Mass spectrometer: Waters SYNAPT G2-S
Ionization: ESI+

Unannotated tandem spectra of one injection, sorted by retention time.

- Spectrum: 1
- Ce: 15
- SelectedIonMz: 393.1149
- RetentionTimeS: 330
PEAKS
(149.024,56.8)
(149.028,74.0)
(170.060,100.0)
(182.077,77.2)
(183.054,63.1)
(183.084,64.9)
(204.048,56.2)
(215.102,52.6)
(215.143,56.2)
(217.082,96.5)
(220.005,52.6)
(226.243,52.6)
(247.997,71.9)
(253.052,54.4)
(258.807,68.4)
(285.022,63.1)
(288.785,84.2)
(309.079,70.2)

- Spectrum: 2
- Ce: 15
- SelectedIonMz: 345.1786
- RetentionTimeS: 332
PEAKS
(107.052,13.6)
(111.013,17.9)
(121.031,13.2)
(147.995,14.4)
(151.038,13.2)
(159.105,16.7)
(180.106,12.8)
(207.881,12.8)
(212.972,19.5)
(250.078,13.2)
(264.874,13.6)
(273.168,58.2)
(299.787,14.4)
(314.958,14.0)
(327.164,80.6)
(327.171,100.0)
(328.172,15.1)
(345.174,14.3)

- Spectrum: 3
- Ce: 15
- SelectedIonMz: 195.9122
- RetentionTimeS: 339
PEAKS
(101.039,22.7)
(110.074,37.6)
(113.080,22.7)
(113.964,100.0)
(117.002,36.4)
(117.935,22.7)
(127.004,33.3)
(137.075,36.4)
(137.086,43.9)
(138.088,53.0)
(141.069,43.9)
(149.107,25.8)
(153.913,28.8)
(154.066,42.4)
(154.910,42.4)
(167.075,28.8)
(180.047,47.0)
(180.138,43.9)

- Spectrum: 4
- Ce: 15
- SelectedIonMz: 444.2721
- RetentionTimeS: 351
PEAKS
(140.986,11.9)
(143.952,17.5)
(180.104,18.0)
(209.131,14.7)
(221.051,10.3)
(232.097,11.1)
(240.076,10.8)
(241.163,10.8)
(267.150,18.0)
(269.119,14.7)
(292.023,12.9)
(295.233,11.6)
(296.877,13.9)
(307.044,27.8)
(337.253,14.4)
(343.141,12.1)
(345.009,11.3)
(444.273,100.0)

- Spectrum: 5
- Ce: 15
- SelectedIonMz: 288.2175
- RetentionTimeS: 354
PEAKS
(110.974,99.2)
(128.062,75.2)
(131.052,44.5)
(131.085,100.0)
(143.089,48.3)
(157.091,48.7)
(157.101,48.0)
(171.076,48.7)
(180.094,64.1)
(181.102,50.4)
(185.103,88.9)
(197.087,94.0)
(199.023,46.2)
(199.864,56.4)
(212.082,49.6)
(229.124,62.4)
(241.193,50.4)
(288.218,43.6)

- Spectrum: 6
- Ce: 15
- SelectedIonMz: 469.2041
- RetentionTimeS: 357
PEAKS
(124.076,4.2)
(148.077,3.5)
(166.088,9.6)
(178.087,2.8)
(180.101,6.1)
(194.082,5.4)
(211.124,7.2)
(213.138,2.8)
(271.143,6.8)
(272.151,7.5)
(273.152,2.3)
(285.159,15.2)
(286.166,2.6)
(293.174,26.6)
(294.176,7.4)
(344.172,5.9)
(345.181,100.0)
(346.184,20.0)

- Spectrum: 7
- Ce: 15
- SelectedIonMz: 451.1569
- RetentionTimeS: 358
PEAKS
(180.101,22.3)
(189.050,29.3)
(203.069,25.1)
(247.146,32.3)
(275.119,22.0)
(275.129,100.0)
(275.156,22.7)
(277.144,24.0)
(277.151,20.3)
(277.176,87.0)
(277.184,20.8)
(278.175,25.6)
(279.193,68.2)
(300.047,27.7)
(319.077,21.1)
(319.151,22.3)
(347.041,22.3)
(409.166,26.9)

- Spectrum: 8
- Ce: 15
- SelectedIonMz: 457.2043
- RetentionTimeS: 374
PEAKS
(280.197,2.9)
(281.173,100.0)
(282.175,13.1)
(457.204,12.8)

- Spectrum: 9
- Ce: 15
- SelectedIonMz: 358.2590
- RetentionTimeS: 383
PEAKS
(103.053,5.8)
(107.050,4.8)
(112.077,7.7)
(119.083,4.6)
(123.042,9.8)
(126.092,5.6)
(127.101,7.0)
(131.050,30.8)
(132.056,5.1)
(140.109,7.1)
(147.081,5.1)
(149.061,18.1)
(154.122,8.2)
(168.140,23.7)
(193.085,11.1)
(278.175,100.0)
(279.179,18.2)
(358.260,11.0)

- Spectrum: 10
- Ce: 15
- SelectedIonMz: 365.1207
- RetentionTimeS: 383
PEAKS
(115.051,65.8)
(122.062,90.4)
(135.094,54.8)
(139.975,57.5)
(147.116,52.1)
(147.999,60.3)
(161.063,61.6)
(170.071,100.0)
(175.074,56.2)
(184.052,53.4)
(203.071,68.5)
(211.057,54.8)
(217.087,64.4)
(220.106,53.4)
(240.126,55.6)
(255.040,53.4)
(275.826,53.4)
(327.055,84.9)

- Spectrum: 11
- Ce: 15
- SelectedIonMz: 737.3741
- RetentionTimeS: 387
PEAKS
(108.081,5.3)
(120.081,2.9)
(124.076,9.9)
(138.092,8.0)
(162.092,2.2)
(166.087,16.5)
(167.092,2.1)
(168.103,6.8)
(180.103,100.0)
(181.106,12.0)
(245.165,20.9)
(246.171,3.5)
(305.186,67.8)
(306.190,16.1)
(307.192,2.5)

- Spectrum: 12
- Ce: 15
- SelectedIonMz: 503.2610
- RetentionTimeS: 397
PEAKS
(105.042,37.1)
(167.141,30.7)
(169.070,34.2)
(235.124,30.0)
(236.147,35.7)
(309.008,35.0)
(309.110,30.0)
(320.135,98.6)
(323.980,36.4)
(328.155,39.3)
(329.121,60.7)
(329.135,67.9)
(329.207,50.0)
(331.126,38.4)
(331.193,56.1)
(382.346,100.0)
(469.262,33.6)
(503.266,35.0)

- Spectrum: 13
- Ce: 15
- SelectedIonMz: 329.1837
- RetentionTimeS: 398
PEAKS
(101.919,1.3)
(105.081,1.7)
(115.054,2.4)
(127.110,1.6)
(128.065,1.7)
(145.101,1.8)
(148.074,2.5)
(148.089,1.8)
(152.065,1.8)
(194.100,1.3)
(197.063,1.8)
(197.134,1.5)
(236.114,1.5)
(250.087,1.6)
(254.105,1.6)
(264.794,2.3)
(295.988,3.5)
(329.184,100.0)

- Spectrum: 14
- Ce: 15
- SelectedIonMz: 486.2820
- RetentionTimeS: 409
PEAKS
(133.103,19.3)
(159.006,17.0)
(165.146,19.7)
(186.070,26.2)
(292.194,22.8)
(305.188,17.8)
(309.206,57.1)
(310.140,20.5)
(311.119,26.6)
(311.161,17.0)
(311.220,35.1)
(371.140,19.7)
(413.281,16.2)
(431.651,18.2)
(444.187,16.6)
(447.243,21.2)
(470.294,36.3)
(486.281,100.0)

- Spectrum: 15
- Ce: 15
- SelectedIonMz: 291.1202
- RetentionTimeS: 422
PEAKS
(110.977,76.1)
(117.070,73.9)
(122.060,67.4)
(133.031,71.5)
(144.092,67.4)
(149.135,84.8)
(153.103,71.7)
(157.100,93.5)
(161.132,69.6)
(171.140,69.2)
(177.080,80.4)
(198.144,78.3)
(209.115,79.9)
(220.105,69.6)
(235.079,89.1)
(246.092,80.4)
(255.208,100.0)
(272.093,71.7)

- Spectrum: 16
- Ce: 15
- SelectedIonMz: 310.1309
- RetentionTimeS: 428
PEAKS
(119.086,70.2)
(126.950,45.2)
(133.031,49.9)
(145.100,58.3)
(145.106,57.7)
(166.083,49.9)
(167.110,59.4)
(185.098,79.7)
(193.082,47.6)
(209.869,75.5)
(209.876,79.1)
(210.879,50.8)
(228.890,100.0)
(238.111,98.7)
(251.902,54.7)
(255.139,55.9)
(256.181,51.1)
(257.118,60.6)

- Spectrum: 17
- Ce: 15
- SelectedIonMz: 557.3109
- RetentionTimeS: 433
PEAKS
(142.937,25.6)
(153.102,13.4)
(163.002,8.4)
(189.161,8.6)
(265.153,10.9)
(274.112,12.4)
(276.162,8.2)
(285.259,13.0)
(385.201,15.3)
(456.059,9.6)
(492.257,11.0)
(492.271,41.2)
(517.216,100.0)
(518.219,12.7)
(519.301,14.5)
(532.968,12.6)
(555.054,10.7)
(557.311,56.9)

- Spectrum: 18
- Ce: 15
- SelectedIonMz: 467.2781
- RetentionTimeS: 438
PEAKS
(121.101,25.4)
(152.060,38.5)
(160.076,28.4)
(212.920,34.8)
(232.072,36.6)
(274.179,27.5)
(286.148,33.9)
(291.191,44.0)
(293.210,60.4)
(296.021,51.3)
(301.104,56.8)
(304.835,47.6)
(335.973,56.8)
(395.252,39.9)
(395.259,100.0)
(396.255,30.2)
(413.266,61.4)
(452.273,33.0)

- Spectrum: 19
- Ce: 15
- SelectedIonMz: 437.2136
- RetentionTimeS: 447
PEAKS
(122.976,27.2)
(131.084,29.3)
(163.004,22.8)
(166.193,30.4)
(175.918,23.9)
(177.130,22.8)
(219.176,49.3)
(250.203,27.7)
(261.183,100.0)
(279.722,26.6)
(320.008,28.2)
(339.016,23.9)
(351.876,25.0)
(354.823,23.9)
(361.264,29.3)
(387.794,38.6)
(411.092,26.6)
(437.209,92.3)

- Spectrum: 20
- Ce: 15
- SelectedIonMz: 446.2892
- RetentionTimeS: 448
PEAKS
(117.072,60.8)
(144.089,79.7)
(145.101,100.0)
(157.102,48.7)
(199.151,68.0)
(236.142,59.5)
(252.105,54.1)
(252.121,70.3)
(256.794,67.6)
(258.062,63.5)
(283.209,54.1)
(295.210,58.1)
(303.097,47.3)
(309.262,50.0)
(357.864,48.7)
(392.981,56.7)
(430.288,90.5)
(446.292,57.9)

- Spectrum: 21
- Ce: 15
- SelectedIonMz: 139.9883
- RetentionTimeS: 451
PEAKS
(115.057,95.5)
(128.060,75.0)
(128.065,100.0)

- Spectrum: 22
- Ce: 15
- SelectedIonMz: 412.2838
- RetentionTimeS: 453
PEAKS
(105.071,57.4)
(109.103,57.6)
(133.102,100.0)
(147.115,55.5)
(159.117,46.9)
(161.133,49.2)
(163.149,60.7)
(173.133,42.9)
(174.135,46.1)
(197.137,73.3)
(201.163,78.5)
(211.146,51.3)
(229.161,69.1)
(266.206,70.2)
(268.279,42.9)
(290.121,42.9)
(321.253,53.4)
(322.259,72.2)

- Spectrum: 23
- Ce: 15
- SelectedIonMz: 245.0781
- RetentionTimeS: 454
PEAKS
(105.069,25.0)
(115.053,53.3)
(116.150,65.0)
(125.072,100.0)
(130.907,41.7)
(134.060,55.0)
(137.061,33.3)
(144.988,25.0)
(148.088,50.0)
(153.055,38.2)
(158.046,26.7)
(165.054,38.2)
(171.120,31.6)
(172.075,31.7)
(175.116,43.3)
(201.167,53.3)
(204.050,75.0)
(209.874,25.0)

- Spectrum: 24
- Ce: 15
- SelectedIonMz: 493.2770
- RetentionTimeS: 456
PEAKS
(213.072,6.1)
(222.149,4.8)
(230.073,3.7)
(258.165,4.4)
(319.262,4.2)
(321.747,3.7)
(355.954,4.6)
(360.852,4.6)
(391.169,7.2)
(391.178,12.0)
(392.173,12.6)
(419.207,16.3)
(441.325,3.8)
(475.261,49.2)
(475.271,43.5)
(476.267,19.9)
(480.137,3.9)
(493.274,100.0)

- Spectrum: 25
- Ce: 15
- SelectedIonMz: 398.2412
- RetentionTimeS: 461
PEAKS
(398.242,100.0)

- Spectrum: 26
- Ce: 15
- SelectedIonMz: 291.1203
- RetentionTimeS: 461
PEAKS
(108.042,33.3)
(115.054,54.5)
(121.910,33.3)
(123.074,34.7)
(125.073,78.8)
(126.057,97.0)
(128.062,47.0)
(131.082,34.8)
(147.005,45.3)
(147.050,54.5)
(181.131,42.4)
(182.083,37.9)
(204.110,66.7)
(208.145,65.9)
(209.096,33.3)
(209.130,44.9)
(210.112,40.9)
(218.131,100.0)

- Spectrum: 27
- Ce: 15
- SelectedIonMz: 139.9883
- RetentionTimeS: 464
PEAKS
(136.369,100.0)

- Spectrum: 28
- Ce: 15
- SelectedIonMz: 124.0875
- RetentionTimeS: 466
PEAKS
(101.438,90.9)
(124.089,100.0)

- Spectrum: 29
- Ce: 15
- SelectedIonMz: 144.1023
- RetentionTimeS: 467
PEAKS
(100.958,34.0)
(104.917,52.0)
(111.928,42.0)
(117.842,49.6)
(118.959,36.0)
(119.086,76.0)
(120.011,100.0)
(123.091,35.7)
(123.878,39.5)
(129.023,34.0)
(133.155,46.0)
(140.042,34.0)
(140.123,30.0)
(141.012,30.0)
(144.103,87.3)

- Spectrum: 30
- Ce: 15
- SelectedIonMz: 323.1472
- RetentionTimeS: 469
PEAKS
(118.909,35.4)
(134.073,85.4)
(147.117,31.2)
(162.089,41.7)
(162.892,43.8)
(197.110,85.4)
(207.879,33.3)
(262.156,35.4)
(283.158,39.6)
(285.123,100.0)
(285.180,60.4)
(308.096,47.9)

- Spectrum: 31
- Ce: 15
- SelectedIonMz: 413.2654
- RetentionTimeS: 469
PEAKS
(119.086,55.9)
(135.982,76.5)
(164.931,50.0)
(172.976,55.9)
(173.136,100.0)
(180.903,44.1)
(195.856,55.9)
(197.139,61.8)
(203.177,47.1)
(242.129,76.5)
(242.975,61.8)
(243.213,67.6)
(244.846,44.1)
(291.214,44.1)
(302.038,55.9)
(365.379,70.6)
(372.164,55.9)
(375.186,61.8)

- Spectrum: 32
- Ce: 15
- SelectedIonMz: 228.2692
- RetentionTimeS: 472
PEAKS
(117.961,52.6)
(122.150,36.8)
(140.949,36.8)
(141.067,60.1)
(165.072,39.5)
(169.057,94.7)
(169.941,84.2)
(186.143,63.1)
(187.800,50.0)
(192.773,60.5)
(202.076,79.0)
(210.968,50.0)
(211.143,81.6)
(211.228,71.0)
(228.273,100.0)

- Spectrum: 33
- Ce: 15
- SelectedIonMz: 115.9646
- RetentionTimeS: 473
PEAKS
(105.397,100.0)

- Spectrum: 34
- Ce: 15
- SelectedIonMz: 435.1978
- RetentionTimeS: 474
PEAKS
(181.100,54.3)
(193.071,52.2)
(199.179,67.4)
(212.203,34.8)
(217.034,100.0)
(219.110,32.6)
(224.059,84.8)
(251.122,71.7)
(259.165,37.0)
(260.791,45.7)
(278.784,63.0)
(291.027,36.6)
(314.876,45.7)
(325.203,34.8)
(344.832,34.8)
(376.196,43.5)
(407.989,39.1)
(416.336,56.5)

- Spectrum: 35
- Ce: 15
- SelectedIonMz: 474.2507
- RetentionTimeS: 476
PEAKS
(145.098,81.6)
(158.903,100.0)
(161.081,59.2)
(177.167,40.8)
(215.179,71.3)
(226.999,69.4)
(230.149,53.1)
(248.114,81.6)
(260.180,46.9)
(271.134,44.9)
(305.207,36.7)
(312.195,38.8)
(319.153,38.8)
(320.815,55.1)
(326.067,53.1)
(358.240,57.1)
(373.814,49.0)
(375.933,34.7)

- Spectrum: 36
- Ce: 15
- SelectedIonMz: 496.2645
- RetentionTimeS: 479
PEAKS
(108.067,56.7)
(137.060,63.3)
(156.043,53.3)
(185.971,60.0)
(216.045,65.8)
(223.102,86.7)
(279.048,86.7)
(288.098,60.0)
(293.796,60.0)
(300.123,73.3)
(304.818,100.0)
(312.130,76.7)
(323.200,73.3)
(363.185,96.7)
(371.803,86.7)
(420.809,70.0)
(422.723,83.3)
(472.221,66.7)

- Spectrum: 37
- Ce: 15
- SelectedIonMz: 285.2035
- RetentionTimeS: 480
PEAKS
(100.032,51.8)
(120.044,78.6)
(121.014,46.4)
(127.886,60.7)
(140.142,51.8)
(140.828,46.4)
(146.907,50.0)
(152.979,50.0)
(159.913,69.6)
(169.105,100.0)
(226.808,67.7)
(226.815,85.2)
(237.123,62.5)
(237.174,53.6)
(240.774,57.1)
(254.890,85.7)
(262.712,60.7)
(268.156,53.6)

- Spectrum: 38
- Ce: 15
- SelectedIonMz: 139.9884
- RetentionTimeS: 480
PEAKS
(100.958,100.0)
(105.933,41.5)
(112.600,46.3)
(113.367,39.0)
(115.319,68.3)
(125.167,43.9)

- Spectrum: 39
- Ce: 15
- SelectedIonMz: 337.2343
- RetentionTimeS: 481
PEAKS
(108.070,13.1)
(112.007,12.7)
(143.086,10.8)
(183.213,22.3)
(191.071,16.0)
(211.099,11.5)
(217.068,23.1)
(224.029,15.4)
(227.033,12.9)
(249.143,19.2)
(258.900,14.6)
(260.318,12.3)
(279.125,47.7)
(285.959,14.6)
(292.040,13.1)
(331.794,24.6)
(337.235,100.0)

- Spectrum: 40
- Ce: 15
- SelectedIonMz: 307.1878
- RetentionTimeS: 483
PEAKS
(108.080,66.7)
(126.139,50.8)
(129.140,53.9)
(165.971,63.5)
(168.960,52.2)
(193.162,57.1)
(209.871,58.7)
(219.056,73.0)
(220.764,55.6)
(225.094,71.4)
(233.089,66.7)
(233.884,46.0)
(263.757,84.1)
(268.800,100.0)
(276.316,55.6)
(286.711,71.4)
(288.078,47.6)
(307.186,73.0)

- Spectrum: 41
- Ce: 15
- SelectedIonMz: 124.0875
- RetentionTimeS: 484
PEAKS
(114.873,100.0)
(124.087,49.3)

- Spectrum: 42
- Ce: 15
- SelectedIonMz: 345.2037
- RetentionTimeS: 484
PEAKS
(131.062,59.6)
(133.079,59.3)
(217.103,34.0)
(239.051,29.8)
(259.170,57.5)
(280.129,100.0)
(309.155,44.7)
(311.134,42.6)
(315.267,83.0)
(330.283,74.5)
(337.749,78.7)

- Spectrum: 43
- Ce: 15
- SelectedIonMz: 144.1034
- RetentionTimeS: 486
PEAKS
(103.057,88.5)
(128.061,100.0)

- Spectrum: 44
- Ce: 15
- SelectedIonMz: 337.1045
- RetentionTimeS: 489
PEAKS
(127.006,43.9)
(143.047,61.0)
(145.076,56.1)
(147.116,46.3)
(148.131,85.4)
(154.079,46.3)
(178.076,43.9)
(181.017,56.1)
(202.163,46.3)
(205.211,58.3)
(223.147,43.9)
(225.767,51.2)
(256.203,63.4)
(276.097,51.2)
(296.296,90.2)
(298.032,48.8)
(321.171,100.0)
(332.186,46.3)

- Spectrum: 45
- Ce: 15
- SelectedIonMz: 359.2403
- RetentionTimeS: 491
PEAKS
(110.069,0.9)
(124.118,0.8)
(134.118,0.9)
(173.136,1.1)
(189.129,1.0)
(217.110,1.0)
(222.880,1.2)
(253.853,0.9)
(269.240,0.8)
(296.745,1.1)
(316.138,1.4)
(335.106,1.2)
(341.224,0.9)
(342.880,0.9)
(344.694,1.3)
(348.896,0.9)
(351.051,1.3)
(359.241,100.0)

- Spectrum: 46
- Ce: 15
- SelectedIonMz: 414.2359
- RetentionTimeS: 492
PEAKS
(144.044,21.9)
(182.897,34.9)
(197.111,36.9)
(203.982,25.9)
(235.159,57.8)
(247.843,23.9)
(253.863,27.9)
(271.157,56.8)
(271.304,25.9)
(283.713,23.9)
(298.199,31.9)
(349.329,22.9)
(386.172,31.9)
(392.282,51.9)
(396.185,23.9)
(398.254,27.9)
(414.231,100.0)
(414.240,64.5)

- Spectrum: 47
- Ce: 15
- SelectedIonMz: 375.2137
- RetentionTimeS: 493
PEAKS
(126.075,42.3)
(133.100,69.2)
(134.941,44.2)
(137.879,38.0)
(162.967,28.9)
(184.892,33.9)
(204.835,28.9)
(230.815,59.6)
(233.786,28.9)
(241.106,40.4)
(242.846,50.0)
(257.171,36.5)
(270.193,34.6)
(348.433,38.5)
(366.893,100.0)

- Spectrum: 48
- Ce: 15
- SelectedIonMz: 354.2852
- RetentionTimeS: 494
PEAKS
(103.076,56.2)
(111.045,60.0)
(115.054,65.7)
(120.977,40.0)
(133.099,60.0)
(142.076,100.0)
(143.086,85.7)
(149.116,62.8)
(163.127,42.8)
(180.865,85.7)
(184.888,48.6)
(205.928,60.0)
(210.881,80.0)
(242.193,100.0)
(274.151,57.1)
(295.172,54.3)
(301.211,48.6)
(352.156,74.3)

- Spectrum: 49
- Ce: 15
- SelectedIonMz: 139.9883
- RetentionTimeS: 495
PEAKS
(102.875,64.3)
(107.065,100.0)
(123.916,64.3)
(124.100,53.6)
(128.119,100.0)
(133.887,100.0)

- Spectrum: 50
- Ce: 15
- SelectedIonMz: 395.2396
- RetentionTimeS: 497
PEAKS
(119.161,44.7)
(128.063,36.8)
(164.034,39.5)
(185.029,100.0)
(212.118,47.4)
(213.054,60.5)
(215.073,55.3)
(224.913,42.1)
(231.119,39.5)
(244.135,57.9)
(256.256,50.0)
(273.163,76.3)
(290.119,47.4)
(337.214,60.5)
(339.139,68.4)
(378.367,39.5)
(378.380,57.9)
(395.234,60.5)

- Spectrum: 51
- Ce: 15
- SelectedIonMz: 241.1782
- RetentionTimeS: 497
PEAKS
(131.949,44.1)
(153.069,67.7)
(153.941,64.7)
(160.088,51.8)
(166.077,58.8)
(181.059,67.7)
(196.077,73.6)
(198.106,100.0)
(214.066,76.5)
(222.907,44.1)
(226.123,41.2)

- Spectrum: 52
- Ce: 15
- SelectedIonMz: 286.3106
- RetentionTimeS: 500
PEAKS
(102.094,45.8)
(116.015,28.9)
(127.966,34.6)
(128.064,71.1)
(136.056,38.5)
(143.088,34.6)
(145.009,32.0)
(149.087,53.9)
(156.129,42.3)
(158.089,88.5)
(160.074,28.9)
(162.130,36.5)
(162.918,44.2)
(217.886,50.0)
(222.105,65.4)
(260.107,69.2)
(279.135,55.8)
(286.312,100.0)

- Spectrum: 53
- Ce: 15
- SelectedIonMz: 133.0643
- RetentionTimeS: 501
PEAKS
(100.958,100.0)

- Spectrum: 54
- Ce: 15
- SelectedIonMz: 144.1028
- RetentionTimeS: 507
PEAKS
(102.953,100.0)
(116.062,100.0)

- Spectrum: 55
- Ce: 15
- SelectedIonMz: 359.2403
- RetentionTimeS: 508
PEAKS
(117.073,21.9)
(118.066,9.2)
(149.859,13.1)
(209.058,7.8)
(228.090,13.6)
(255.312,16.5)
(260.791,10.2)
(265.097,26.2)
(296.328,25.7)
(319.228,8.7)
(321.094,7.3)
(340.355,19.4)
(340.364,10.7)
(356.729,10.2)
(356.997,12.6)
(359.241,100.0)

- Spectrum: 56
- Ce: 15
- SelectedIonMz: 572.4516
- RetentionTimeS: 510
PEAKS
(140.068,82.7)
(204.063,76.9)
(207.119,51.9)
(209.048,55.8)
(256.003,46.1)
(309.843,53.9)
(315.197,88.5)
(322.866,42.3)
(333.124,42.3)
(347.013,42.3)
(393.146,100.0)
(398.794,42.3)
(438.911,75.0)
(442.797,46.1)
(458.132,48.1)
(528.362,57.7)
(552.838,44.2)
(553.256,46.1)

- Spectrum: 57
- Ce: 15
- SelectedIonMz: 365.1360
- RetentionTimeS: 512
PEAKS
(109.014,35.7)
(121.882,40.5)
(128.975,58.3)
(136.878,28.6)
(188.070,27.4)
(200.023,22.6)
(211.083,25.0)
(227.063,23.8)
(280.132,21.4)
(280.149,23.8)
(284.299,34.5)
(324.325,100.0)
(327.149,22.6)
(348.158,33.3)
(350.139,23.8)
(356.073,33.3)
(357.175,28.6)
(365.137,27.4)

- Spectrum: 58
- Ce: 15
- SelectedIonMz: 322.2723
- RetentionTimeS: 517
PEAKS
(124.914,36.9)
(135.101,47.2)
(157.076,68.5)
(164.927,31.6)
(178.202,100.0)
(186.222,27.6)
(191.056,30.3)
(191.071,25.0)
(191.087,30.3)
(195.247,23.7)
(204.063,38.1)
(209.773,46.0)
(210.021,30.3)
(222.867,27.6)
(263.162,29.0)
(277.009,42.1)
(281.292,32.9)
(282.353,39.5)

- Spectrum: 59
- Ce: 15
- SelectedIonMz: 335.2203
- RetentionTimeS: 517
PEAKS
(138.988,25.9)
(164.927,44.8)
(167.114,100.0)
(177.165,56.9)
(211.117,32.8)
(213.987,53.5)
(216.227,29.3)
(220.114,29.3)
(281.348,36.2)
(296.168,74.1)
(335.222,27.6)

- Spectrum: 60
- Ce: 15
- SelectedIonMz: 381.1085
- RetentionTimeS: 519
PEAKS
(112.864,44.1)
(125.009,100.0)
(127.033,45.4)
(131.027,52.9)
(162.864,51.5)
(163.915,45.6)
(193.101,52.9)
(211.958,48.5)
(228.085,54.4)
(263.996,51.5)
(273.319,86.8)
(291.739,54.4)
(309.040,47.1)
(309.159,69.1)
(314.916,92.6)
(326.043,50.0)
(361.916,83.8)
(376.889,51.5)

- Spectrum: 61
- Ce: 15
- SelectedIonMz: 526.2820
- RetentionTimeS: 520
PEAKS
(184.887,100.0)
(184.892,36.3)
(214.842,29.7)
(215.962,14.9)
(233.183,16.4)
(238.793,23.8)
(254.824,14.9)
(271.144,25.3)
(303.160,21.6)
(316.982,15.6)
(353.171,18.6)
(386.179,26.8)
(401.704,16.4)
(444.404,16.4)
(453.874,14.9)
(460.680,21.6)
(476.389,19.3)
(492.679,20.8)

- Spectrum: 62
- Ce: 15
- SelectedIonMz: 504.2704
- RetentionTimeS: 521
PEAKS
(111.021,42.0)
(137.009,21.6)
(206.111,23.9)
(234.016,23.9)
(269.977,23.9)
(301.157,29.5)
(316.792,22.7)
(346.081,21.6)
(354.180,42.0)
(387.173,26.1)
(397.809,21.6)
(405.900,42.0)
(427.329,36.4)
(460.226,27.3)
(464.247,47.7)
(464.715,36.4)
(482.850,21.6)
(504.270,100.0)

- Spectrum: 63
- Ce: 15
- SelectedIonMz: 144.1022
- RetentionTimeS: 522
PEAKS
(144.085,52.9)
(144.103,100.0)

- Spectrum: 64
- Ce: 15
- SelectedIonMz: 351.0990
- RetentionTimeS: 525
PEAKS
(156.909,41.0)
(169.081,79.5)
(179.062,38.5)
(189.054,43.6)
(211.896,56.4)
(219.121,35.9)
(232.127,35.9)
(233.124,35.9)
(235.133,100.0)
(237.070,66.7)
(305.337,43.6)
(317.216,46.1)
(325.972,76.9)

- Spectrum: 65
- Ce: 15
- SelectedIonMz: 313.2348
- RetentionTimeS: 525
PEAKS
(122.974,68.8)
(140.874,45.2)
(151.038,100.0)
(151.101,71.4)
(173.070,64.3)
(178.963,100.0)
(181.060,35.7)
(184.886,35.7)
(213.090,76.2)
(215.865,38.1)
(218.998,66.7)
(238.951,47.6)
(268.128,40.5)
(272.153,40.5)
(273.085,35.7)
(297.294,59.5)
(313.231,78.6)

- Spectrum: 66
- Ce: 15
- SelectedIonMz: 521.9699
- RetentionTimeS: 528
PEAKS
(167.169,6.1)
(204.201,6.3)
(220.888,8.9)
(248.747,10.3)
(261.108,8.9)
(274.000,6.3)
(274.206,6.7)
(301.237,9.0)
(309.162,8.9)
(366.773,6.5)
(374.289,6.5)
(383.014,6.4)
(413.234,8.2)
(416.115,8.0)
(469.836,6.9)
(481.581,8.9)
(506.297,7.2)
(521.968,100.0)

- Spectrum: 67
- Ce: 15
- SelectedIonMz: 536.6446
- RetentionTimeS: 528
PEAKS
(211.082,9.9)
(249.313,9.5)
(258.017,11.0)
(276.820,9.5)
(327.972,12.4)
(361.180,23.0)
(383.786,10.6)
(408.206,12.0)
(427.127,10.2)
(448.401,13.1)
(469.886,19.8)
(482.710,10.6)
(483.068,14.5)
(492.538,9.9)
(517.705,11.0)
(520.880,11.3)
(531.566,19.4)
(536.649,100.0)

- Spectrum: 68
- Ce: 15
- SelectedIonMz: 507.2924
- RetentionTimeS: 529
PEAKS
(103.141,11.1)
(119.010,12.1)
(123.941,10.6)
(135.012,12.6)
(163.905,10.6)
(228.128,15.1)
(266.892,9.6)
(278.824,15.1)
(287.147,10.1)
(295.191,15.1)
(306.855,15.6)
(306.865,12.6)
(314.846,12.6)
(360.749,14.1)
(447.283,14.1)
(463.251,22.2)
(497.212,25.7)
(507.291,100.0)

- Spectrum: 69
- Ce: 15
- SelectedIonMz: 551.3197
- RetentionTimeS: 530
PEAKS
(132.090,10.1)
(149.109,10.5)
(216.835,9.7)
(229.165,15.3)
(302.802,19.3)
(308.922,10.1)
(331.175,12.9)
(369.976,16.1)
(382.315,16.1)
(403.770,10.9)
(427.348,12.9)
(432.326,10.1)
(464.464,10.9)
(496.823,11.7)
(508.115,11.7)
(529.819,12.5)
(538.597,14.9)
(551.320,100.0)

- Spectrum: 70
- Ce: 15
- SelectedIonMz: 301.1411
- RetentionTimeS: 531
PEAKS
(156.918,42.5)
(164.947,36.3)
(171.916,33.7)
(176.099,40.0)
(178.857,42.5)
(183.124,37.5)
(189.964,56.2)
(190.957,38.7)
(232.965,62.5)
(234.752,51.3)
(236.155,55.0)
(238.212,33.7)
(240.851,72.5)
(243.138,45.0)
(260.967,36.3)
(281.319,36.3)
(292.909,36.3)
(301.140,100.0)

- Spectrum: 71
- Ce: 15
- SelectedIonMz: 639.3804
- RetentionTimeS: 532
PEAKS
(106.949,1.6)
(227.122,1.9)
(243.118,1.7)
(331.163,1.6)
(360.786,2.4)
(375.065,1.4)
(395.154,2.4)
(397.213,2.3)
(401.441,1.9)
(423.967,1.6)
(443.175,2.3)
(457.708,1.8)
(478.955,1.4)
(565.666,2.2)
(596.325,3.1)
(598.133,1.5)
(634.542,1.5)
(639.382,100.0)

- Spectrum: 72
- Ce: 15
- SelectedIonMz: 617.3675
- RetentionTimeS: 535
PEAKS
(178.009,12.4)
(184.075,22.9)
(184.888,26.0)
(185.890,18.6)
(194.963,12.4)
(201.027,21.0)
(217.837,16.1)
(252.871,11.8)
(274.165,14.8)
(332.858,11.7)
(425.721,12.4)
(507.279,16.1)
(508.694,20.4)
(540.730,11.8)
(573.340,11.8)
(575.158,16.1)
(576.282,21.0)
(617.370,100.0)

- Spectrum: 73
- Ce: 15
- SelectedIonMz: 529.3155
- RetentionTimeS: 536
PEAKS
(140.019,6.0)
(201.009,4.2)
(209.108,4.3)
(211.778,4.8)
(295.206,5.0)
(298.129,4.1)
(313.076,4.9)
(317.656,4.6)
(343.071,4.1)
(351.979,5.3)
(377.072,5.1)
(405.198,7.4)
(410.716,4.8)
(432.727,15.1)
(448.314,4.6)
(469.205,5.2)
(506.566,5.5)
(529.316,100.0)

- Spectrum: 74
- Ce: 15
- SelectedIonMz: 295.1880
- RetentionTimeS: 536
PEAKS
(122.096,63.5)
(158.147,36.5)
(160.091,50.0)
(168.053,26.9)
(182.095,61.5)
(196.114,36.5)
(197.083,38.5)
(201.792,100.0)
(211.233,30.8)
(221.108,46.1)
(225.111,44.2)
(249.989,28.9)
(262.007,59.6)
(265.055,32.7)
(273.698,50.0)
(282.050,57.7)
(291.724,32.7)
